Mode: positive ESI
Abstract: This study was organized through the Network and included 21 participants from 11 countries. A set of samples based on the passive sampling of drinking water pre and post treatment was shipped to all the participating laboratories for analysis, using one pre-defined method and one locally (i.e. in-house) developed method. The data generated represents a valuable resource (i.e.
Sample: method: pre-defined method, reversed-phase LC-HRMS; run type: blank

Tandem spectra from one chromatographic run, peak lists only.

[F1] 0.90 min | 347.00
73.046   7
73.049   7
77.045   5
80.974   7
87.043   7
87.045   7
87.048   7
91.055   7
98.984   100
98.987   54
101.095   10
103.073   20
103.076   35
103.078   18
111.046   5
113.060   5
152.062   10
152.065   10
166.076   7
167.088   7
215.026   7
228.095   10
229.041   12
229.042   12
265.064   7
341.090   17
341.094   12
341.101   7

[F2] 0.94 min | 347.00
60.052   4
73.046   9
73.049   5
73.050   5
87.043   5
87.045   7
98.984   100
98.990   13
101.095   5
103.075   54
152.061   7
152.062   7
163.132   7
167.082   5
175.016   5
215.026   9
229.042   5
229.043   5
247.054   5
251.043   5
251.046   5
254.870   5
265.064   5
282.157   5
341.091   9
341.097   11
341.103   5
342.099   5

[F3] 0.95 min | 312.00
73.047   5
77.038   5
98.984   100
133.099   3
149.023   3
151.053   3
152.057   3
152.058   3
152.062   14
153.065   5
153.070   12
153.074   5
154.074   5
168.059   3
215.023   8
215.026   14
215.031   5
216.031   6
228.093   6
233.037   5
233.039   5
248.989   5
248.994   5
251.045   11
251.047   11
252.048   5
265.017   5
265.022   6

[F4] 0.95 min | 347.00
73.046   7
73.048   7
80.973   7
87.044   12
91.053   7
95.086   3
98.980   13
98.985   100
100.988   4
103.075   41
103.081   10
103.083   8
152.061   7
152.064   6
165.069   4
165.073   4
166.075   4
215.032   6
228.090   6
229.039   6
229.043   7
266.998   4
267.001   4
282.160   4
341.089   9
341.093   7
341.097   9

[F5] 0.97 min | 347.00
73.046   5
73.048   3
77.015   3
77.039   3
87.035   3
87.044   5
89.060   3
91.053   5
91.056   3
98.984   100
98.989   16
100.991   3
101.096   3
103.072   5
103.075   34
103.078   13
152.062   17
153.069   5
165.072   12
167.084   3
167.086   3
215.026   9
229.042   7
247.050   5
266.999   5
267.003   5
341.092   12
341.095   14

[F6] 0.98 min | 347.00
73.046   10
73.049   8
87.044   14
91.054   6
95.085   6
98.984   100
101.095   8
103.076   45
103.079   11
103.081   6
103.084   6
105.033   4
119.069   4
133.100   4
147.116   4
152.058   6
152.061   10
152.064   4
165.069   10
229.040   10
229.043   6
247.051   10
266.998   6
282.160   6
341.090   10
341.093   15
341.097   14
341.103   4

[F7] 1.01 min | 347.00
73.046   6
87.044   10
89.060   6
98.984   100
98.986   50
100.990   4
103.074   23
103.076   23
103.080   5
152.061   6
152.063   7
166.075   4
166.076   4
229.040   6
229.042   6
247.051   4
265.065   4
341.086   4
341.091   12
341.095   9
341.099   13
341.103   6
342.102   4

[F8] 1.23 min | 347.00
98.982   42
98.984   100
103.075   38
109.994   23
109.996   17
126.936   19
126.938   21
153.984   20
154.931   44
156.928   20
158.930   17
174.870   46
174.873   32
176.869   45
176.873   22
178.865   27
178.869   22
180.863   16
218.857   27
218.860   55
218.863   59
220.857   49
220.860   35
220.866   20
222.854   39
222.857   44
262.850   30
266.846   21

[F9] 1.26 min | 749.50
90.977   11
158.962   15
158.965   20
158.967   11
216.920   9
221.083   15
221.086   29
226.951   100
242.923   15
242.926   9
281.049   15
281.056   13
288.919   18
288.923   15
288.926   18
294.938   15
341.018   13
355.072   20
355.080   11
356.065   11
362.918   9
362.924   22
362.928   34
429.089   16
430.913   16
430.919   9
430.926   9
431.085   9

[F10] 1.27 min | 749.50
90.977   4
158.965   17
221.087   4
226.951   100
227.953   5
242.928   4
281.052   4
284.892   6
286.892   5
288.920   7
288.923   6
294.936   6
294.941   5
352.899   5
355.069   12
362.926   33
362.932   24
363.930   6
424.887   4
429.094   5
430.913   33
430.935   4
498.900   7
498.905   5
498.914   5
566.886   6
566.895   4
634.872   4

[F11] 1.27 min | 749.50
158.964   14
226.951   100
227.958   4
294.938   9
362.926   44
363.930   4
430.913   38
498.898   8
566.888   6

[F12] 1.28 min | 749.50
158.965   11
226.951   100
227.956   4
294.939   8
362.926   52
430.913   45
431.917   3
498.900   11
566.892   8
634.874   4
702.861   3

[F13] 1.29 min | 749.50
90.977   3
158.965   12
226.950   100
227.955   5
294.940   14
362.926   59
363.930   6
430.913   55
431.918   4
498.900   12
566.885   11
634.877   5
702.861   4

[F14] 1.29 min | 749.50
158.964   17
226.951   100
227.955   5
294.938   16
362.926   66
363.930   5
430.913   58
431.918   5
498.902   16
566.885   14
634.875   8
702.867   5

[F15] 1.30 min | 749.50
90.977   4
158.964   15
226.951   100
227.955   5
294.940   20
362.926   73
363.930   5
430.913   61
431.920   5
498.900   17
566.888   13
634.875   8
702.867   6

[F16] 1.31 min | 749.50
90.977   4
158.964   18
226.951   100
227.956   6
228.956   3
294.938   17
362.926   64
363.928   5
430.913   55
431.918   5
498.900   17
566.888   13
634.880   7
702.864   6

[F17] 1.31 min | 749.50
90.976   4
158.964   16
226.950   100
227.955   5
294.940   19
362.924   72
363.930   5
430.913   67
431.916   6
498.898   19
499.908   6
566.888   16
634.875   7
702.862   8

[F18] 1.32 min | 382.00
73.047   18
90.976   100
92.982   9
106.950   11
111.045   5
129.054   7
149.023   7
158.962   17
186.910   9
186.914   11
266.996   14
267.991   5
268.997   5
281.044   5
327.076   7
373.215   5

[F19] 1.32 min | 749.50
158.962   17
226.949   100
227.954   7
294.938   20
362.924   69
363.928   6
430.913   66
431.917   7
498.900   21
566.887   20
634.874   10
634.887   5
702.861   8

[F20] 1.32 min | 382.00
73.046   18
90.976   100
92.980   10
104.993   5
106.952   8
111.044   8
129.054   10
149.023   8
158.961   5
158.965   10
162.940   5
186.912   13
190.907   5
250.972   8
266.998   13
282.050   5
327.074   5
328.084   5

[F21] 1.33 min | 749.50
90.976   4
158.964   17
226.950   100
227.954   7
294.938   22
362.926   80
363.930   5
430.913   71
431.920   7
432.921   3
498.900   23
566.888   17
634.872   9
702.864   8

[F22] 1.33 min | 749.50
90.976   4
158.964   19
226.950   100
227.954   7
228.955   3
294.938   21
362.924   70
363.928   6
430.913   64
431.915   8
498.900   21
566.885   17
634.874   11
702.864   7

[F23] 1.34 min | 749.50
90.977   4
158.962   19
226.949   100
227.954   8
294.938   24
362.924   72
363.929   7
430.911   65
431.915   8
498.900   26
566.885   16
634.874   9
702.861   9

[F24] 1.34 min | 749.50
90.976   4
158.964   17
226.951   100
227.954   6
294.938   18
362.926   67
363.928   5
430.913   57
431.917   7
498.900   26
566.887   18
634.874   9
702.864   7

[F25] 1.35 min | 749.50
90.976   5
158.964   15
226.950   100
227.953   6
294.938   19
362.924   73
363.932   5
430.913   66
431.914   6
498.900   20
499.894   6
499.906   8
566.886   15
567.885   6
567.899   6
634.875   9
702.864   7

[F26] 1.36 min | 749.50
90.977   5
158.965   18
226.951   100
227.956   7
294.938   21
362.926   73
363.929   6
430.913   68
431.915   6
498.900   23
566.885   17
634.877   8
702.861   8

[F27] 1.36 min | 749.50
90.977   4
158.963   16
226.949   100
227.954   6
294.937   17
300.894   4
362.926   71
363.931   5
368.883   4
430.913   66
431.917   6
436.870   4
498.899   20
504.857   4
566.887   13
634.874   9
702.866   6

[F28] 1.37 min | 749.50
90.976   4
158.963   19
226.951   100
227.954   6
294.937   15
300.896   17
362.926   70
363.929   5
363.933   4
368.883   16
430.913   64
431.913   5
431.917   5
436.868   18
436.873   15
498.902   15
504.857   16
504.868   6
566.890   13
572.845   10
572.853   6
572.858   4
634.877   7
640.827   4
702.858   5
702.866   5

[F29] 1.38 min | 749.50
90.976   7
158.963   21
226.951   100
227.953   4
232.908   7
294.939   9
300.894   34
362.926   51
368.881   32
374.839   4
430.913   37
436.868   34
442.826   7
442.833   6
498.899   7
504.857   29
510.812   9
566.880   4
566.885   6
566.892   5
572.843   17
578.803   7
640.822   4
640.827   6
640.832   7
640.837   6
646.787   5
646.795   4

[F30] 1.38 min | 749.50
90.976   20
158.964   40
226.951   100
232.908   10
232.911   9
300.896   50
362.926   31
368.883   45
374.839   19
430.915   19
436.869   49
442.827   33
504.857   36
510.815   34
516.769   9
516.773   8
572.843   21
572.851   20
578.798   21
578.806   20
578.813   10
584.760   12
584.765   10
640.830   8
640.835   8
646.785   16
646.793   16
652.747   9

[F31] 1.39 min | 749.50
90.976   33
158.963   48
226.951   100
232.906   11
300.894   39
306.851   10
368.881   36
374.837   30
436.868   37
442.824   61
448.781   22
504.854   24
510.812   46
516.770   27
572.843   11
572.847   9
578.798   31
584.749   20
584.754   31
590.713   22
590.723   11
646.787   17
646.795   14
652.743   28
658.698   9
720.727   10
720.735   12
720.744   9

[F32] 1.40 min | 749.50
90.976   79
158.965   50
164.920   41
226.951   96
300.895   46
306.852   38
368.881   36
368.885   32
374.840   48
374.844   41
426.801   35
436.869   35
442.825   69
442.829   67
448.784   72
510.809   51
510.816   55
516.772   64
578.799   36
584.755   71
584.760   75
590.712   100
652.745   33
658.700   31
658.708   32
732.642   43
732.648   50
732.653   45

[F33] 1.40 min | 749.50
90.976   20
142.938   46
164.920   63
306.853   40
426.800   85
442.826   20
448.781   55
516.766   26
516.773   27
516.778   21
546.751   37
568.728   44
568.735   39
584.754   22
584.759   19
590.714   100
590.731   30
590.736   23
592.709   20
658.699   17
688.679   23
688.687   25
710.663   23
710.668   22
710.674   16
732.641   39
732.649   42
732.661   30

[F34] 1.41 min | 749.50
142.938   35
164.920   32
284.868   18
306.851   41
404.819   19
426.801   100
428.797   12
448.782   31
450.781   6
546.749   44
548.743   7
568.731   42
570.725   8
590.714   53
592.710   10
650.689   7
666.703   17
688.679   33
690.676   8
710.663   16
721.657   6
732.650   21

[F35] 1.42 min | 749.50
142.938   24
164.920   15
284.870   21
306.851   42
404.817   19
426.798   100
428.799   12
448.784   23
546.751   42
548.740   9
568.730   37
570.728   8
590.714   21
592.714   7
666.701   15
688.687   26
690.675   9
710.671   11
732.644   7

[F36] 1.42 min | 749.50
142.938   34
164.921   23
262.888   9
284.868   23
306.853   46
355.070   11
404.817   26
426.798   100
426.823   10
428.795   23
442.772   8
448.783   26
524.769   7
546.746   51
548.742   10
568.730   51
570.727   13
590.711   22
592.709   8
666.703   19
688.686   33
690.675   11
710.662   12

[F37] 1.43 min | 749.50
142.939   25
164.920   17
262.890   6
284.873   15
306.853   31
355.072   7
404.819   22
426.800   100
428.799   16
442.770   7
448.785   22
546.748   47
548.745   13
568.735   46
570.732   7
590.716   18
661.688   6
666.700   18
688.684   35
690.675   10
710.668   11

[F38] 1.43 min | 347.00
80.974   6
87.043   12
87.045   6
91.054   6
98.983   100
103.073   23
103.076   31
104.081   8
151.053   6
152.059   10
152.062   8
153.064   8
164.921   6
165.064   6
165.068   6
165.069   6
165.072   6
166.078   6
228.092   6
229.042   10
229.043   10
247.048   6
247.053   6
341.086   8
341.088   8
341.090   8
341.093   8
341.097   10

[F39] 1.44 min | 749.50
133.027   15
142.939   36
164.920   29
284.875   17
306.849   43
355.072   18
404.821   28
426.798   100
428.799   19
442.775   14
448.779   22
448.788   24
546.746   53
548.745   14
568.733   58
570.723   16
590.711   27
666.698   24
668.697   13
688.676   38
690.670   13
710.663   16

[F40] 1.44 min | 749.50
133.028   15
142.939   29
164.919   21
248.021   15
284.872   24
306.852   39
355.067   13
404.824   18
426.803   100
428.795   17
442.775   14
448.780   27
546.749   55
548.741   15
568.731   51
570.728   12
584.706   13
590.712   19
600.667   13
666.707   19
688.680   26
690.671   16
710.661   13
719.617   12

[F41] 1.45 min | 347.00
73.048   5
80.973   5
87.043   8
89.060   5
91.054   5
98.985   100
98.989   22
100.991   5
103.074   24
103.076   23
104.080   5
152.061   12
152.063   7
164.921   7
165.069   7
165.072   5
166.076   5
167.088   7
174.989   7
228.093   7
229.040   12
229.042   12
265.062   7
266.998   12
341.090   10
341.095   10
341.097   10
342.097   7

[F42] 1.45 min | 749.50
133.026   26
142.938   48
164.921   37
164.924   26
248.019   24
248.024   28
284.870   32
306.851   65
355.071   27
355.074   25
404.815   21
404.823   28
426.803   100
426.816   25
428.795   27
448.780   37
546.747   49
546.751   49
546.756   40
546.766   20
568.726   42
568.731   53
568.736   61
666.693   24
688.674   36
688.679   53
688.687   38
710.658   20

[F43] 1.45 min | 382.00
73.046   14
101.059   4
111.045   4
142.939   7
149.023   6
149.027   5
164.920   100
164.926   22
166.915   5
166.923   4
180.895   12
266.998   10
267.001   7
267.004   5
327.078   7
327.082   7
327.085   4

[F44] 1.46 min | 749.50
133.027   31
142.938   42
164.920   62
230.993   22
248.021   59
284.871   31
306.853   66
322.823   19
355.069   28
363.015   25
404.817   22
426.803   100
428.797   22
442.775   31
448.782   40
546.749   46
562.729   19
568.728   40
568.740   34
584.703   19
590.714   28
600.674   22
666.701   22
688.682   37
710.660   19

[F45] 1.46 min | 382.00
73.046   12
73.049   3
101.060   3
111.043   3
129.052   3
129.056   3
137.982   3
142.938   7
142.942   5
149.021   6
149.023   8
164.920   100
166.915   7
166.919   6
166.926   4
180.894   7
180.897   7
198.898   4
250.968   4
266.996   14
267.001   13
267.996   4
268.004   3
268.993   3
281.051   4
327.075   12
327.084   6
328.085   4

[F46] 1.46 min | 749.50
133.027   30
133.029   25
142.937   24
142.939   31
164.920   33
248.020   46
284.868   22
306.852   56
306.855   54
363.016   24
404.816   24
426.801   100
426.810   42
442.771   20
442.778   26
448.782   26
448.787   26
448.791   23
546.745   29
546.752   51
568.729   42
568.734   34
568.741   29
590.710   26
600.674   21
688.675   22
688.680   26
688.685   28

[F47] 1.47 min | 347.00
60.051   4
73.044   8
73.047   8
87.043   6
87.046   6
91.054   7
97.028   4
98.983   100
100.989   6
101.097   4
103.074   26
103.077   25
103.079   8
152.057   4
152.061   8
165.069   4
215.020   4
229.042   6
229.048   4
265.062   4
265.064   4
266.996   4
267.000   4
341.090   5
341.099   6

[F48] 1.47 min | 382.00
71.085   3
73.046   12
73.049   13
73.052   4
101.059   10
101.065   3
111.044   6
111.046   5
129.053   6
129.058   5
142.938   11
142.943   6
149.020   6
149.022   10
149.026   8
164.921   100
164.926   28
166.916   5
166.922   5
180.892   12
180.899   6
266.996   13
267.001   9
267.011   6
268.001   7
281.049   5
327.078   9
327.082   15

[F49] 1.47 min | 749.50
133.029   33
142.938   40
164.921   33
248.019   70
248.024   47
248.029   27
284.868   24
306.846   24
306.850   45
306.853   36
306.859   29
355.069   26
426.801   100
426.805   78
426.811   43
448.784   33
478.013   30
546.751   43
546.756   34
568.733   36
568.741   22
568.750   22
584.703   22
600.669   22
666.698   31
688.677   29
688.685   27
688.690   24

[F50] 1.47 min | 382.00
73.044   7
73.047   22
73.055   3
101.058   8
111.044   6
129.054   10
142.935   8
142.939   13
142.943   6
149.021   10
149.022   10
149.024   11
164.920   100
166.919   5
180.893   19
180.899   6
250.968   5
266.992   5
266.997   24
267.001   18
267.019   3
268.994   5
268.995   5
278.854   5
281.045   5
327.070   5
327.079   10
327.087   5

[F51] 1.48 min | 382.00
71.085   7
73.046   21
73.049   7
101.057   4
111.043   4
111.045   6
129.054   8
142.937   8
142.940   6
149.021   8
149.023   13
149.029   4
164.921   100
166.914   7
166.915   7
166.918   5
180.892   8
180.896   13
180.900   6
214.866   4
215.023   4
266.999   15
267.009   5
268.002   6
281.050   4
327.067   4
327.078   9
327.085   5
